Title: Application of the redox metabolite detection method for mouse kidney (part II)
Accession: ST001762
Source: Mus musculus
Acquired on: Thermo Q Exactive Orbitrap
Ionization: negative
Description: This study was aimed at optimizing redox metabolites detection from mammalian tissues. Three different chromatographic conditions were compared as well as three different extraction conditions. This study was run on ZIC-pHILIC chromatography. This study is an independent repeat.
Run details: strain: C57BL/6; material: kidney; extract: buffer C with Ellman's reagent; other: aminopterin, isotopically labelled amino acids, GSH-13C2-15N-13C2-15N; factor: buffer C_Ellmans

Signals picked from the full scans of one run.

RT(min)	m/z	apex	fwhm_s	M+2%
3.34	254.220	9.3e4	4	-
3.34	254.013	8.0e4	6	-
3.36	199.997	7.8e5	17	-
3.36	448.919	6.4e5	12	-
3.36	404.193	5.4e5	22	-
3.36	183.066	4.8e5	13	-
3.36	854.887	3.9e5	7	-
3.36	426.976	2.9e5	6	-
3.36	128.035	2.8e5	20	-
3.36	85.030	2.4e5	32	-
3.36	153.007	2.3e5	12	-
3.36	114.936	1.9e5	6	-
3.36	464.893	1.9e5	6	-
3.36	522.218	1.0e5	7	-
3.36	488.911	9.2e4	4	-
3.36	250.145	9.1e4	4	-
3.36	409.235	8.9e4	4	-
3.36	450.914	8.0e4	10	-
3.36	231.954	7.8e4	6	-
3.39	430.928	7.1e5	20	-
3.39	184.968	4.7e5	6	-
3.39	96.977	3.1e5	22	-
3.39	294.960	2.9e5	8	-
3.39	302.967	2.7e5	9	-
3.39	321.155	2.0e5	6	-
3.39	876.869	1.9e5	6	-
3.39	404.929	1.3e5	6	-
3.39	228.205	1.1e5	10	-
3.39	312.172	9.1e4	6	-
3.41	89.024	4.9e5	56	-
3.41	138.968	4.2e5	9	-
3.41	231.077	3.9e5	6	-
3.41	109.983	3.3e5	9	-
3.41	764.568	2.9e5	6	-
3.41	235.170	2.7e5	4	-
3.41	151.051	2.5e5	12	-
3.41	229.950	1.9e5	6	-
3.41	224.083	1.4e5	3	-
3.41	449.922	1.2e5	10	-
3.41	311.915	1.1e5	3	-
3.41	293.953	1.0e5	4	-
3.44	382.948	8.8e5	13	-
3.44	291.957	6.7e5	19	-
3.44	187.960	6.1e5	15	-
3.44	114.968	5.7e5	15	-
3.44	370.036	4.9e5	14	-
3.44	105.022	4.2e5	6	-
3.44	224.006	4.0e5	6	-
3.44	139.963	3.7e5	10	-
3.44	92.014	3.2e5	15	-
3.44	255.032	2.1e5	4	-
3.44	283.082	1.4e5	3	-
3.44	384.943	1.3e5	3	-
3.45	335.947	2.0e5	10	-
3.46	113.960	3.3e5	10	-
3.46	366.970	3.1e5	4	-
3.46	291.949	2.7e5	6	-
3.46	520.963	2.0e5	7	-
3.46	259.970	2.0e5	6	-
3.48	113.036	6.7e5	10	-
3.48	87.045	6.1e5	16	-
3.48	190.970	4.3e5	6	-
3.48	275.987	3.3e5	4	-
3.51	153.988	7.6e5	12	-
3.53	260.993	9.7e5	3	-
3.53	123.009	9.5e5	17	-
3.53	261.958	7.9e5	9	-
3.53	108.995	3.7e5	16	-
3.53	308.989	3.6e5	9	-
3.56	395.008	7.3e5	6	-
3.56	109.983	6.9e5	7	-
3.58	395.940	2.5e5	6	-
3.58	395.177	6.0e5	3	-
3.60	259.963	1.9e5	7	-
3.60	618.956	9.5e5	6	-
3.63	395.175	6.1e5	4	-
3.67	231.995	3.3e5	9	-
3.91	258.482	4.4e5	7	-
3.96	258.548	5.6e5	7	-
4.28	277.994	6.8e5	3	-
4.30	258.095	9.3e5	6	-
4.30	584.977	6.3e5	12	-
4.33	506.948	4.7e5	9	-
4.35	202.987	5.1e5	6	-
4.35	352.991	4.5e5	13	-
4.38	276.988	8.0e5	7	-
4.38	117.019	5.2e5	19	-
4.38	255.098	5.1e5	6	-
4.38	219.107	4.8e5	15	-
4.38	259.963	4.7e5	6	-
4.38	153.989	4.6e5	12	-
4.38	261.150	4.6e5	4	-
4.38	417.951	4.3e5	4	-
4.38	432.921	4.1e5	3	-
4.38	279.233	3.2e5	6	-
4.38	257.935	2.7e5	9	-
4.40	201.001	5.0e5	12	-
4.42	394.931	8.4e5	19	-
4.42	257.959	7.7e5	4	-
4.42	199.170	7.7e5	98	-
